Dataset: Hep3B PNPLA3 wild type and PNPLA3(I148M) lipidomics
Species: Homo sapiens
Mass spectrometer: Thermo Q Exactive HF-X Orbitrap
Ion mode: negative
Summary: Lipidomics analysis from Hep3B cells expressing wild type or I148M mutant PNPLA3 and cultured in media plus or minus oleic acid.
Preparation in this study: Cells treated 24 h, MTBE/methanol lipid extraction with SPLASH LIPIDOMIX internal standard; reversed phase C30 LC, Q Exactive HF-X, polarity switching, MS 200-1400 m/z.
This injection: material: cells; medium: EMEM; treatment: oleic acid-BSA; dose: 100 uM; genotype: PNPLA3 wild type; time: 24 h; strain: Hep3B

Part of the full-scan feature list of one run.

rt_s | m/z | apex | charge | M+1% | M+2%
942 | 754.5770 | 5.5e4 | - | - | -
943 | 293.1759 | 3.5e5 | - | - | -
943 | 709.6464 | 3.5e5 | 1 | 44 | -
943 | 652.5893 | 2.7e5 | 1 | 46 | -
943 | 850.4045 | 1.7e5 | - | - | -
943 | 473.2825 | 1.6e5 | - | - | -
943 | 865.0393 | 1.6e5 | - | - | -
943 | 1668.3494 | 1.3e5 | - | - | -
943 | 1039.6428 | 1.2e5 | 1 | 78 | -
943 | 943.7118 | 1.1e5 | 1 | 79 | -
943 | 851.3959 | 9.5e4 | - | - | -
943 | 910.6935 | 8.5e4 | - | - | -
943 | 1002.6007 | 8.2e4 | - | - | -
943 | 777.5481 | 7.2e4 | - | - | -
944 | 847.6482 | 3.1e5 | 1 | 61 | 41
944 | 592.5671 | 2.7e5 | - | - | -
944 | 1738.3376 | 2.3e5 | 1 | 93 | 58
944 | 857.2344 | 1.6e5 | - | - | -
944 | 727.6483 | 1.4e5 | - | - | -
944 | 720.5771 | 1.3e5 | - | - | -
944 | 875.6708 | 9.2e4 | - | - | -
944 | 977.6776 | 7.5e4 | - | - | -
944 | 748.6210 | 6.5e4 | - | - | -
944 | 984.6270 | 6.2e4 | - | - | -
944 | 227.0922 | 5.8e4 | - | - | -
945 | 1061.6378 | 3.6e5 | 1 | 50 | 20
945 | 988.6364 | 2.9e5 | 1 | 26 | -
945 | 971.6561 | 2.3e5 | - | - | -
945 | 941.6376 | 2.2e5 | 1 | 67 | -
945 | 995.6550 | 2.0e5 | - | - | -
945 | 858.1392 | 1.7e5 | 1 | 53 | -
945 | 1123.6081 | 1.5e5 | 1 | 72 | -
945 | 1130.6292 | 1.3e5 | - | - | -
945 | 796.5876 | 1.0e5 | - | - | -
945 | 1191.5944 | 9.3e4 | - | - | -
945 | 582.5297 | 9.2e4 | - | - | -
945 | 221.1542 | 7.7e4 | - | - | -
945 | 214.6698 | 6.6e4 | - | - | -
945 | 699.4965 | 5.1e4 | - | - | -
945 | 312.1718 | 4.4e4 | - | - | -
946 | 214.4247 | 1.9e5 | - | - | -
946 | 761.6395 | 1.9e5 | 1 | 47 | -
946 | 694.6553 | 1.6e5 | - | - | -
946 | 973.6574 | 9.5e4 | - | - | -
946 | 1010.6294 | 9.2e4 | - | - | -
946 | 1075.8860 | 8.3e4 | - | - | -
946 | 1009.6243 | 8.2e4 | - | - | -
946 | 462.3223 | 7.1e4 | - | - | -
946 | 674.4853 | 7.1e4 | - | - | -
947 | 747.6168 | 3.0e5 | - | - | -
947 | 769.5714 | 1.9e5 | - | - | -
947 | 649.5139 | 1.5e5 | - | - | -
947 | 744.5977 | 7.9e4 | - | - | -
947 | 239.0921 | 6.9e4 | - | - | -
947 | 211.0972 | 6.3e4 | - | - | -
947 | 629.4427 | 6.0e4 | - | - | -
947 | 1808.3332 | 5.5e4 | - | - | -
947 | 232.9308 | 5.4e4 | - | - | -
948 | 677.5449 | 2.4e5 | - | - | -
948 | 1096.8557 | 2.1e5 | - | - | -
948 | 874.6672 | 1.9e5 | - | - | -
948 | 909.6893 | 1.4e5 | - | - | -
948 | 811.5828 | 1.4e5 | - | - | -
948 | 1673.3622 | 1.4e5 | - | - | -
948 | 915.6344 | 1.2e5 | - | - | -
948 | 983.8405 | 1.1e5 | - | - | -
948 | 791.6114 | 7.1e4 | - | - | -
948 | 513.4515 | 6.7e4 | - | - | -
948 | 297.1621 | 5.3e4 | - | - | -
949 | 972.6578 | 1.5e5 | - | - | -
949 | 1585.2603 | 7.9e4 | 1 | 105 | -
949 | 908.5621 | 7.3e4 | - | - | -
949 | 841.6255 | 6.7e4 | - | - | -
949 | 1051.8265 | 6.2e4 | - | - | -
949 | 983.6211 | 5.8e4 | - | - | -
949 | 857.1916 | 8.9e4 | - | - | -
949 | 829.5922 | 8.0e4 | - | - | -
949 | 500.4388 | 7.5e4 | - | - | -
949 | 795.5897 | 6.8e4 | - | - | -
950 | 840.5739 | 3.3e5 | 1 | 49 | 19
950 | 866.5898 | 2.9e5 | 1 | 59 | -
950 | 1055.6203 | 2.1e5 | - | - | -
950 | 743.5953 | 1.4e5 | - | - | -
950 | 702.5873 | 1.1e5 | - | - | -
950 | 313.2385 | 6.0e4 | - | - | -
950 | 902.5446 | 5.8e4 | - | - | -
951 | 481.3323 | 1.8e5 | 1 | 35 | -
951 | 934.5776 | 9.0e4 | - | - | -
951 | 236.1051 | 8.4e4 | - | - | -
951 | 870.6665 | 7.2e4 | - | - | -
951 | 750.6269 | 6.3e4 | 1 | 75 | -
951 | 803.6282 | 5.7e4 | - | - | -
951 | 926.6136 | 5.6e4 | - | - | -
951 | 757.6475 | 5.6e4 | - | - | -
951 | 248.9527 | 5.5e4 | - | - | -
951 | 1120.7724 | 5.4e4 | - | - | -
951 | 457.3884 | 4.9e4 | - | - | -
951 | 723.4975 | 4.4e4 | - | - | -
952 | 1399.8653 | 1.2e5 | 1 | 62 | -
952 | 738.5862 | 1.1e5 | 1 | 48 | -
952 | 666.5097 | 6.0e4 | - | - | -
952 | 455.4106 | 5.8e4 | - | - | -
952 | 1353.8621 | 4.8e4 | - | - | -
952 | 315.2539 | 4.2e4 | - | - | -
953 | 846.6005 | 3.6e5 | 1 | 54 | -
953 | 746.5713 | 1.7e5 | 1 | 51 | -
953 | 778.5651 | 1.6e5 | 1 | 56 | -
953 | 1409.8866 | 1.3e5 | 1 | 90 | -
953 | 680.5767 | 6.1e4 | - | - | -
953 | 814.5612 | 5.3e4 | - | - | -
953 | 693.6161 | 4.4e4 | - | - | -
954 | 654.5604 | 2.9e5 | 1 | 62 | 37
954 | 782.6529 | 2.5e5 | 1 | 59 | -
954 | 681.5789 | 2.3e5 | 1 | 47 | -
954 | 1234.7648 | 9.4e4 | 1 | 106 | -
954 | 670.5994 | 9.2e4 | - | - | -
954 | 797.5656 | 4.1e4 | - | - | -
955 | 818.6289 | 2.0e5 | 1 | 38 | -
955 | 691.5684 | 1.5e5 | 1 | 57 | -
955 | 1198.8055 | 1.0e5 | 1 | 82 | -
955 | 678.6047 | 8.6e4 | - | - | -
955 | 1197.6107 | 5.8e4 | - | - | -
956 | 742.5402 | 5.9e4 | - | - | -
956 | 1077.6118 | 3.9e4 | - | - | -
957 | 1222.8050 | 1.4e5 | 1 | 62 | 43
957 | 657.4748 | 1.2e5 | - | - | -
957 | 229.1080 | 4.2e4 | - | - | -
958 | 870.6221 | 1.8e5 | 1 | 54 | -
958 | 595.3253 | 5.3e4 | - | - | -
958 | 744.5541 | 5.1e4 | - | - | -
959 | 961.6187 | 1.6e5 | 1 | 61 | -
959 | 916.6020 | 1.2e5 | 1 | 62 | -
959 | 1645.3403 | 1.1e5 | 1 | 51 | -
959 | 407.1688 | 7.3e4 | - | - | -
959 | 929.6297 | 6.7e4 | - | - | -
959 | 372.9016 | 4.4e4 | - | - | -
959 | 791.6125 | 3.9e4 | - | - | -
959 | 778.6381 | 1.4e5 | - | - | -
959 | 1030.6088 | 6.7e4 | - | - | -
959 | 1618.3180 | 6.5e4 | 1 | 106 | 63
959 | 1097.8597 | 6.4e4 | - | - | -
959 | 1190.7702 | 5.4e4 | - | - | -
959 | 838.6922 | 4.6e4 | - | - | -
960 | 883.6918 | 3.9e5 | 1 | 57 | -
960 | 967.6351 | 3.5e5 | - | - | -
960 | 1035.6232 | 1.2e5 | 1 | 64 | -
960 | 859.6327 | 7.0e4 | - | - | -
960 | 945.6393 | 6.4e4 | 1 | 71 | -
960 | 902.6568 | 4.9e4 | - | - | -
960 | 889.6179 | 4.8e4 | - | - | -
960 | 1163.7516 | 4.6e4 | - | - | -
960 | 329.2333 | 4.5e4 | - | - | -
960 | 1712.3218 | 4.4e4 | 1 | 79 | -
961 | 868.6449 | 1.5e5 | 1 | 54 | -
961 | 874.6310 | 1.4e5 | 1 | 54 | -
961 | 954.6424 | 9.7e4 | 1 | 50 | -
961 | 1644.3365 | 7.5e4 | - | - | -
961 | 832.1005 | 5.5e4 | 2 | 157 | -
961 | 1171.5977 | 4.8e4 | - | - | -
961 | 829.5924 | 4.7e4 | - | - | -
962 | 206.9723 | 1.1e5 | - | - | -
962 | 917.6966 | 5.6e4 | - | - | -
963 | 901.6536 | 2.2e5 | - | - | -
963 | 968.6385 | 2.0e5 | 1 | 33 | -
963 | 1029.6058 | 8.7e4 | - | - | -
963 | 1097.5913 | 5.7e4 | 1 | 63 | -
963 | 701.5081 | 4.2e4 | - | - | -
963 | 807.5954 | 4.2e4 | - | - | -
963 | 984.6186 | 4.1e4 | - | - | -
964 | 894.6602 | 1.4e5 | 1 | 51 | -
964 | 640.5893 | 1.1e5 | 1 | 40 | -
964 | 928.6262 | 1.0e5 | - | - | -
964 | 1103.6099 | 9.5e4 | 1 | 51 | -
964 | 708.5773 | 8.1e4 | 1 | 41 | -
964 | 715.6147 | 6.0e4 | - | - | -
964 | 889.6645 | 5.3e4 | - | - | -
964 | 918.6223 | 4.7e4 | - | - | -
964 | 951.6743 | 4.7e4 | - | - | -
964 | 1076.8883 | 4.7e4 | - | - | -
964 | 900.6000 | 4.3e4 | - | - | -
965 | 821.6314 | 1.0e5 | 1 | 62 | -
965 | 664.6219 | 4.7e4 | - | - | -
966 | 786.6024 | 7.9e4 | 1 | 61 | -
966 | 831.7323 | 7.4e4 | - | - | -
966 | 937.6746 | 6.7e4 | 1 | 35 | -
966 | 846.6167 | 4.6e4 | - | - | -
966 | 757.6473 | 4.0e4 | - | - | -
968 | 834.6226 | 3.2e5 | 1 | 46 | -
968 | 668.5761 | 2.8e5 | 1 | 48 | 34
968 | 1451.8601 | 2.7e5 | 1 | 80 | 38
968 | 818.5910 | 6.7e4 | - | - | -
968 | 713.5374 | 5.7e4 | - | - | -
968 | 1539.3513 | 5.5e4 | - | - | -
969 | 632.5988 | 2.6e5 | 1 | 46 | -
969 | 695.5953 | 2.5e5 | 1 | 38 | -
969 | 844.6073 | 2.5e5 | 1 | 51 | -
969 | 792.5836 | 1.5e5 | 1 | 62 | -
969 | 1004.7259 | 1.3e5 | 1 | 72 | -
969 | 936.6709 | 1.3e5 | - | - | -
969 | 1337.8666 | 1.1e5 | 1 | 96 | 40
